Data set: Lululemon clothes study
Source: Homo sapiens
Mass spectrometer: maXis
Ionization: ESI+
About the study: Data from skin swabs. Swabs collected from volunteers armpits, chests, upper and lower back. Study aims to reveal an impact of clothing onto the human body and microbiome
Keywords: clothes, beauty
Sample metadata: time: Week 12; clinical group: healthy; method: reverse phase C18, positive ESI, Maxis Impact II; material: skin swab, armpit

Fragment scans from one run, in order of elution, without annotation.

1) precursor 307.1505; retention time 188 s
+++, >33% at m/z 307.1501.
++, 8-33% at m/z 108.0779	121.0410	121.1024	122.1082	123.1226	124.0768	125.0592	166.0864	167.0514	189.0955	248.1452	289.1381	298.1401	305.1308	305.2240.
+, <8% at m/z 100.0785	140.1097	145.0989	175.1259	178.0635	182.0236	197.0311	216.1320	243.1543	249.1595	271.2002	291.1123.

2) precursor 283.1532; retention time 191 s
+++, >33% at m/z 109.0574	130.0500	263.1636	283.1492.
++, 8-33% at m/z 93.0637	99.0473	114.0654	123.1160	138.0524	144.0502	149.1376	161.0948	165.1266	177.0950	184.1065	200.0505	207.1371	223.1338	231.0339	235.1292	239.1219	240.2411	249.1471	252.1771	254.1384	265.1488	266.1506	267.1575.

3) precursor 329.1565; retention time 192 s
+++, >33% at m/z 329.1550.
++, 8-33% at m/z 139.1119	143.1146	149.0567	151.0444	161.0598	165.0676	166.0901	191.0447	191.1328	193.0871	209.1135	211.1413	213.1617	229.1577	253.0916	257.0833	269.1412	280.0872	291.1869	293.1562	298.1366	307.6642	311.1271	312.1340	313.1552	315.1070	327.2050.

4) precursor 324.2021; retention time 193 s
+++, >33% at m/z 99.0462	107.9247	111.0042	113.0588	124.0834	141.0896	149.1423	150.9671	154.1203	169.0314	171.1117	175.1180	177.1339	181.0535	189.1337	193.0926	195.1681	231.1302	247.0921	283.0446	287.1367	289.1650	300.6727	307.2032	308.1796	308.2233	315.1565	322.1679.

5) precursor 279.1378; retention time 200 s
+++, >33% at m/z 91.0594	225.0916	251.1096	279.1398.
++, 8-33% at m/z 93.0677	103.0511	105.0336	107.0495	113.0596	121.1004	123.0477	139.0723	143.1030	161.0046	161.1361	163.0758	168.0390	179.0884	185.1350	193.1595	209.1197	210.0798	211.0724	214.0762	223.0775	234.0985	260.1680	267.0824.

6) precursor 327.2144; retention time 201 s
+++, >33% at m/z 92.0581	99.0448	125.0953	127.0743	128.0798	130.0754	141.0878	143.1075	146.1039	153.0916	158.0694	161.0605	169.1216	177.1325	179.1180	184.0772	189.1180	194.0687	219.0999	225.0829	233.1597	237.1588	272.8928	282.1485	309.0607	310.1470	310.2242	327.2166.

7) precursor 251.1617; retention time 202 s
+++, >33% at m/z 251.1646.
++, 8-33% at m/z 107.0847	108.9579	122.8403	125.0886	127.0743	139.1124	157.1044	163.1090	169.1200	171.1383	174.0897	175.1001	189.0796	189.1207	199.1113	215.1033	217.1234	218.1102	222.1198	232.1406	233.1156	233.1540	235.1359.
+, <8% at m/z 178.0428	207.0488	233.0487	249.1508.

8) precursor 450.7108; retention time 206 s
+++, >33% at m/z 184.0737	395.2746	431.2360	450.7110.
++, 8-33% at m/z 91.0556	104.1049	111.0779	115.1123	159.0823	165.0935	186.0736	191.0713	191.0919	223.1268	234.0832	235.1080	236.0709	271.0990	295.1702	301.1086	309.1778	337.1943	383.1087	407.1264	416.2380	421.1599	448.3005	449.1730.

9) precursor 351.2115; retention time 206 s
+++, >33% at m/z 351.2138.
++, 8-33% at m/z 163.1136	193.1204	220.0908	235.0956	303.1228	333.2113	349.1604.
+, <8% at m/z 147.0799	171.1014	174.0892	177.1002	179.1121	183.1134	184.0713	197.0060	197.1038	199.1473	214.1225	235.0528	235.2299	251.1218	251.1597	299.1624	331.2269	332.2098	333.1197	342.6868.

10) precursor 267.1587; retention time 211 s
+++, >33% at m/z 267.1555.
++, 8-33% at m/z 83.0852	86.0390	95.0663	99.0803	106.9955	123.1289	137.0663	144.0903	147.1157	175.0728	181.0973	203.1716	205.0836	205.1435	208.1092	209.1491	213.1235	215.1108	231.1421	248.1978	249.1117	249.1480	249.1840	249.2217	251.1572	254.0804	255.1513.

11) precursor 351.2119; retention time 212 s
+++, >33% at m/z 351.2127.
++, 8-33% at m/z 95.0743	103.1196	113.0700	127.0808	139.0486	139.0791	139.1120	151.0993	161.0624	165.0933	181.1192	183.0975	183.1376	184.0740	188.1054	189.1256	219.1050	238.0728	256.1391	289.0974	295.1834	333.1977	336.1451	349.0718	349.1609	349.1945	349.2314.

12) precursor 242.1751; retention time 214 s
+++, >33% at m/z 242.1776.
++, 8-33% at m/z 83.0546	98.0706	99.0425	104.0744	113.0998	127.0471	127.0726	138.0969	138.1297	143.1053	161.0955	167.1031	175.1114	177.0977	181.0819	181.1033	195.1572	196.1322	207.1333	209.1148	209.1555	223.1356	225.0644	225.1233.

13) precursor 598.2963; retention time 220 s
+++, >33% at m/z 184.0734	598.2971.
++, 8-33% at m/z 339.1108	345.1793	370.2164.
+, <8% at m/z 97.0338	134.0753	179.1038	183.0997	204.0614	238.1371	241.1243	252.0754	260.0933	267.0671	278.2105	284.1804	300.1651	307.1801	337.2921	342.1981	371.1425	405.1267	426.1479	432.6971	556.1978	595.3586	596.3694.

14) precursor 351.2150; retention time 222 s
+++, >33% at m/z 349.2016	351.2151.
++, 8-33% at m/z 109.0635	111.0776	123.0805	125.0913	131.0852	141.0540	142.0777	153.1341	155.1033	162.0850	169.0883	173.1364	175.1126	179.1092	182.1524	195.1680	196.1067	200.1347	205.1267	208.1066	238.0972	253.1516	255.1454	272.2011	332.1513	333.2043.

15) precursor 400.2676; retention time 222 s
+++, >33% at m/z 400.2683.
+, <8% at m/z 99.0793	113.0574	121.0718	135.0829	137.1204	162.0954	167.1854	183.1243	197.1510	207.1228	213.1242	221.1560	225.0465	241.1451	246.1198	265.1542	268.1688	303.0903	310.1988	330.1153	347.1882	365.2287	367.2130	371.1507	383.1512	383.2417	384.1422.

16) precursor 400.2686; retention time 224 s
+++, >33% at m/z 400.2679.
++, 8-33% at m/z 99.0796	175.1498	197.1542	381.2426.
+, <8% at m/z 85.0263	99.0433	104.1069	137.0598	153.1046	184.0741	189.0929	193.1288	194.1653	194.1930	209.1195	213.1271	221.2002	226.1276	236.2146	248.0544	268.1492	269.1219	313.0956	345.2058	356.2111	383.2137	398.2173.

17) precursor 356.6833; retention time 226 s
+++, >33% at m/z 104.1094	107.0856	162.0215	179.0487	184.0736	258.1139.
++, 8-33% at m/z 83.0491	95.0899	104.0912	122.1038	142.0969	145.1014	147.1147	153.0912	157.1040	165.1343	186.1080	189.0874	189.1777	197.1011	214.0788	221.0669	270.1552	277.1788	297.1611	322.1136	340.1442	341.1145.

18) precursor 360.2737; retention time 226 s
+++, >33% at m/z 360.2735.
++, 8-33% at m/z 85.0304	85.0685	101.0692	104.0033	104.1090	162.0224	163.0749	181.0505	184.0717	238.2082	277.2153	279.1967	283.1935	307.2210	308.0139	340.2507	343.2008.
+, <8% at m/z 95.0356	99.0433	125.0604	155.0713	179.0490	191.1440	229.1398	231.1337	307.1966	314.1360.

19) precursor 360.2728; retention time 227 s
+++, >33% at m/z 104.1054	179.0497	184.0712	360.2759.
++, 8-33% at m/z 101.0596	141.0515	161.0440	163.0729	165.0904	167.1422	181.0417	185.0755	187.0169	209.1527	227.0249	245.1173	258.1163	261.2184	269.1702	270.1513	325.2048	329.1026	331.1029	331.1319	333.1365	343.1212	345.1309	350.6990.

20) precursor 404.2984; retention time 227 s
+++, >33% at m/z 404.2997.
++, 8-33% at m/z 95.0861	104.1046	109.1008	110.0305	140.9499	147.1149	148.0715	150.0994	152.0405	177.1024	179.0717	183.0995	186.1029	227.1330	228.0343	232.0818	247.1387	251.1307	263.1306	267.1418	289.1308	316.2034	319.1744	367.1687	387.1446	389.1927	402.2758.

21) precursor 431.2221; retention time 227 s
+++, >33% at m/z 95.0850	111.1195	128.0476	137.0594	141.0870	143.1120	159.1295	165.1058	167.1438	168.0926	189.0486	196.1400	225.1086	246.0348	248.1730	253.1894	263.0903	299.1686	301.1725	315.1172	325.1903	329.0948	339.1488	360.2848	386.2400	395.2294	397.2181	431.2281.

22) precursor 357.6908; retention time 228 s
+++, >33% at m/z 179.0482	184.0731.
++, 8-33% at m/z 104.1061	162.0235	185.0775	258.1090	269.1690.
+, <8% at m/z 125.0043	139.0836	144.0108	148.1224	163.0753	166.0634	184.1292	184.1493	186.0812	193.0619	202.0889	209.1852	219.1391	243.1760	253.1756	266.1793	269.1409	312.0527	341.1542	353.2667	357.6930.

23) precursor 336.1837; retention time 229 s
+++, >33% at m/z 109.0634	123.0826	155.0065	166.1207	171.1141	173.1154	176.0663	181.1270	189.1254	197.1250	215.1549	251.1624	263.1177	287.1364	291.1526	301.1249	306.2020	317.2184	320.1572	334.2741	336.1854.
++, 8-33% at m/z 162.0215	172.0793	193.1284	207.1366	223.1320	291.1220	293.1634.

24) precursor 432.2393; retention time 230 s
+++, >33% at m/z 432.2412.
++, 8-33% at m/z 135.1130	143.0842	163.0375	209.1236	252.2059	263.1281	275.2022	279.0487	293.2115	312.2272	399.1982	415.2313.
+, <8% at m/z 81.0701	123.0851	127.0763	133.1032	149.1279	161.1384	185.0877	191.1484	223.0701	226.1652	228.1673	251.2054	311.2202	354.2144	414.2250.

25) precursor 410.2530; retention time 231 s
+++, >33% at m/z 410.2525.
++, 8-33% at m/z 83.0506	107.0840	146.1053	161.1485	162.0998	169.1008	183.0723	235.0886	375.2581.
+, <8% at m/z 95.0527	97.0650	109.0611	115.0732	116.0194	121.0669	121.1020	133.0646	171.1193	193.1253	203.1062	209.1129	239.1404	240.1352	251.1651	373.2471	384.7731	404.2445.

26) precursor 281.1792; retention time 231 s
+++, >33% at m/z 83.0833	85.0309	88.0381	93.0537	111.1109	122.0261	122.0682	123.0360	127.0757	139.0786	155.1079	179.1034	181.1647	187.0629	200.0819	221.1738	234.1095	235.1022	236.1677	237.1572	238.1611	258.1693	262.7879	263.1642	273.1871	273.2463	279.1187	281.1773.

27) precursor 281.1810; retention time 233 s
+++, >33% at m/z 87.0801	93.0709	95.0856	100.0814	105.0023	110.0636	111.0751	127.1092	137.0987	165.0541	169.0954	177.0861	181.1586	192.0886	199.1660	201.1636	204.0948	215.0871	221.1684	223.1314	224.1320	227.0483	245.1073	258.1722	260.0764	262.2232	263.1654	281.1788.

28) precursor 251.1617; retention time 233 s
+++, >33% at m/z 251.1607.
++, 8-33% at m/z 101.0587	108.9321	120.0674	127.0778	131.0688	133.1058	155.1052	192.9507	208.0829	233.1807	236.1245	236.1521.
+, <8% at m/z 147.1130	149.0906	168.1128	170.1251	171.0927	187.1144	193.1389	215.1455	221.1042	233.1230	235.1127	235.1372	235.1677	249.1772.

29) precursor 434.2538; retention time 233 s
+++, >33% at m/z 122.0268	434.2554.
++, 8-33% at m/z 99.0812	121.1047	135.1168	167.1497	171.1195	175.1457	176.1545	181.1184	184.0748	193.1223	195.1419	219.1895	225.1485	229.1417	231.2092	259.2003	277.1815	277.2182	295.2211	313.2388	315.0858	315.1533	356.6829	361.1954	425.6862	432.2301.

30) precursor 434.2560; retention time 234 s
+++, >33% at m/z 434.2563.
++, 8-33% at m/z 82.0737	122.0282	125.0994	135.1152	145.1037	165.0600	173.1142	175.1513	184.0725	191.0806	214.1667	217.1441	222.1222	240.1030	245.1221	253.1487	259.2048	277.2237	279.1565	309.1891	320.1476	346.1016	398.3019	399.2054	415.2488	432.2064	432.2451.

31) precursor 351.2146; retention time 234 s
+++, >33% at m/z 351.2117.
++, 8-33% at m/z 106.0728	121.0607	143.1075	149.0622	162.0345	163.0246	167.1029	171.0336	183.0972	186.0951	193.1564	210.1256	217.0347	232.1339	251.1345	286.1693	292.0305	293.1760	301.0978	305.1440	306.0352	315.1532	317.2177	333.2090	334.1655	334.2128	349.1993.

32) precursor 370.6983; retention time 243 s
+++, >33% at m/z 104.1077	162.0213	184.0720	197.1315	213.1631	253.1965	271.2018	370.7035.
++, 8-33% at m/z 107.0828	127.0672	127.1121	133.1004	157.1045	165.0896	171.1170	173.1350	179.0603	189.1105	197.0368	253.1546	254.1961	258.0926	258.1040	272.2080	319.1858	335.1875	351.1638	352.1676.

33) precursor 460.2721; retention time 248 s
+++, >33% at m/z 121.0983	187.1063	217.0733	279.2321	303.2360	407.2440	458.1920	460.2761.
++, 8-33% at m/z 97.0989	99.0427	147.0850	155.0740	163.0402	169.1562	185.1334	209.1157	221.1561	222.9931	225.1125	231.1008	245.1377	263.0962	285.0962	315.1256	336.1020	417.3808	431.1672	443.1504.

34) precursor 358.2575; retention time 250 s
+++, >33% at m/z 358.2563.
++, 8-33% at m/z 95.0957	99.0433	137.1343	138.0991	144.1003	163.0713	170.1129	181.1675	191.1081	203.0671	211.0706	219.0549	233.0906	234.1498	235.0985	241.1617	253.1107	256.2188	265.1118	268.1523	279.0951	286.1220	311.1884	325.1730	325.1971	340.2175	352.1780.

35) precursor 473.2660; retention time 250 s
+++, >33% at m/z 473.2665.
++, 8-33% at m/z 96.0906	99.1027	135.1266	139.1471	146.0768	162.0233	163.1151	179.0483	179.1346	180.0540	205.1211	215.1843	220.0285	226.1199	228.1278	259.2086	277.2137	291.2072	295.2258	313.2073	370.2288	381.1342	437.2978	438.8208	441.3608	456.2404	471.2525.

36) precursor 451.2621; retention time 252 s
+++, >33% at m/z 333.1726	433.2554	449.2585	449.2932	451.2621.
++, 8-33% at m/z 104.1069	127.1099	152.1048	175.1208	184.0795	185.0806	187.1508	191.1111	197.1067	203.0474	211.1523	230.0905	234.1866	249.1471	258.1096	265.1737	299.2073	307.1618	319.1041	351.2260	432.2359	435.2411	449.1692.

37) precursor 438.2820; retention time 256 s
+++, >33% at m/z 438.2850.
++, 8-33% at m/z 101.0231	121.1034	125.1328	135.0619	135.0849	145.1061	148.1130	157.0993	171.1066	171.1274	187.1589	190.1650	195.0570	208.1126	227.0614	233.1150	247.1470	278.1976	283.1922	299.1451	335.2148	355.1255	377.1638	404.8628	421.2409	435.2616	436.2345.

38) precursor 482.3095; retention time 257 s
+++, >33% at m/z 85.0685	97.0634	99.0770	105.0743	149.0403	159.0846	173.1332	179.1068	184.0744	185.1320	189.1092	211.1243	239.1214	249.1281	266.1180	267.1228	267.1567	267.1847	295.1938	358.1304	412.2896	445.3028	445.3406	471.1768	480.2757	480.2897	480.3354	482.3136.

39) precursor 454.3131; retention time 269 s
+++, >33% at m/z 454.3173.
++, 8-33% at m/z 137.0576	439.2286.
+, <8% at m/z 85.0311	99.0802	119.0853	119.1143	137.0973	145.0488	153.1251	155.1038	157.0493	191.0673	203.0988	211.0835	221.1561	232.1526	241.2179	247.8071	251.2058	282.1983	283.1425	283.1681	317.2680	373.1992	389.6698	436.1603	436.8344.

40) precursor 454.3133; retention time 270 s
+++, >33% at m/z 145.0512	454.3137.
++, 8-33% at m/z 91.0556	119.0491	126.0972	135.1224	162.0931	175.1026	176.1186	184.0770	193.0918	193.1274	195.1046	199.1295	206.9941	212.1110	227.1287	242.1187	243.2169	251.2023	255.1684	299.0768	315.2457	420.2744	422.1627	439.2420	447.2472	452.3005.

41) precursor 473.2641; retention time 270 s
+++, >33% at m/z 473.2697.
++, 8-33% at m/z 116.0194	121.0675	130.0525	133.0998	135.1156	136.1103	155.0690	159.1150	162.0220	164.1150	164.9682	179.1444	189.1178	195.1018	209.1226	222.1018	227.0318	231.2142	259.2130	277.2189	283.1425	283.1961	295.2214	352.2443	380.2264	470.3225	471.2620.

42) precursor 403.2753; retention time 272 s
+++, >33% at m/z 226.2155.
++, 8-33% at m/z 101.0630	187.1287	227.2239	243.1579	249.1152	270.2391	403.2783.
+, <8% at m/z 134.0684	135.1219	173.1154	199.1161	202.0579	207.1339	210.2178	211.0675	217.1460	237.0658	241.1429	259.1499	262.1658	265.1407	351.1283	355.1175	356.3239	373.1633	376.2318	387.3016.

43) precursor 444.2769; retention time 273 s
+++, >33% at m/z 173.1319	323.2536	444.2760.
++, 8-33% at m/z 94.0747	95.0857	99.0800	107.0840	132.0856	133.0657	133.1014	149.1274	151.0842	165.1286	189.1638	207.1399	207.1708	217.1389	219.1486	227.1325	230.1621	241.1415	259.1525	287.2422	291.1231	305.2515	398.2842	430.3053	442.2556.

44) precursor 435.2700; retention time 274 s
+++, >33% at m/z 433.2559	435.2711.
++, 8-33% at m/z 147.1012	151.9912	162.1049	174.1281	178.1533	199.0961	206.1201	208.7906	223.1318	227.1293	227.1538	230.1531	237.1114	245.1348	264.1651	278.1801	337.1416	397.2165	399.2429	400.2405	406.7310	413.2189	415.2241	417.2253	433.3060.
+, <8% at m/z 275.1162.

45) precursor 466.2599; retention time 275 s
+++, >33% at m/z 89.0586	118.0706	119.0812	125.0959	129.0658	135.0847	141.0940	149.0224	149.0595	151.1160	183.0859	194.0869	209.1332	237.0754	241.1480	283.2149	291.2032	297.1224	301.1765	327.6799	345.2444	355.1507	411.2660	429.2443	430.2512	447.2072	464.2376	466.2607.

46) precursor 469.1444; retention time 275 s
+++, >33% at m/z 469.1435.
++, 8-33% at m/z 95.0858	97.0612	107.0799	125.0901	149.0958	161.0923	181.1268	233.0717	261.1093	298.0947	315.6616	327.2295	348.1599	388.2148	437.2717	439.2538	450.1558	450.2910	451.2422	451.2480	466.3335	467.2112	467.2636.
+, <8% at m/z 263.1918	264.1393	414.2357	434.2845.

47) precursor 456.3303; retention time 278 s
+++, >33% at m/z 456.3257.
++, 8-33% at m/z 85.0109	85.0255	120.0888	121.0970	133.0984	137.0943	144.1015	171.0739	184.1130	185.1331	217.1939	227.1226	228.1592	231.1651	232.1289	268.1566	269.1555	295.2221	315.2036	397.2462	398.1794	411.2839	421.2710	437.2920	439.2390	440.2287	451.2399.

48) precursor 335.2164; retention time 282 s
+++, >33% at m/z 149.0572	335.2144.
++, 8-33% at m/z 95.0840	109.1030	117.0711	146.0575	149.0961	151.0967	158.0638	159.1297	163.0728	173.1548	177.0788	177.1133	187.1451	201.1700	219.0901	224.1278	237.1517	254.1095	278.1375	286.1555	294.1816	299.2103	317.2068	317.2635	319.1890	333.1357.

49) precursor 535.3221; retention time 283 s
+++, >33% at m/z 184.0755	518.3109	533.2642	533.3095	535.3179.
++, 8-33% at m/z 95.0471	104.0925	127.0737	149.0571	153.0540	209.1191	246.2256	249.1452	250.1441	270.1515	310.1876	317.6750	325.1439	327.1903	328.1492	329.1745	335.1568	385.6808	393.2355	419.2417	461.2391	519.3338	521.3306.

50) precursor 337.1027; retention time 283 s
+++, >33% at m/z 224.1265	319.1880	335.2155	337.1020.
++, 8-33% at m/z 99.0451	137.0991	149.0984	161.0951	168.0333	168.1392	176.0714	203.1662	225.1147	236.1406	247.0826	260.1704	262.0787	271.1048	284.0672	292.1662	292.2377	305.1054	306.0941	319.1497	319.2849	321.2379	335.1678	335.3638.

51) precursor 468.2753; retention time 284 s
+++, >33% at m/z 227.1301	432.3082	453.2496	468.2789.
++, 8-33% at m/z 121.1026	122.0292	131.0833	171.1086	184.0716	197.1097	198.1400	201.1254	201.1479	209.1226	215.1825	227.1047	245.1390	250.1480	253.1365	274.1670	283.1628	321.2723	336.1603	374.7125	414.2989	415.3036	416.3108	466.2486.
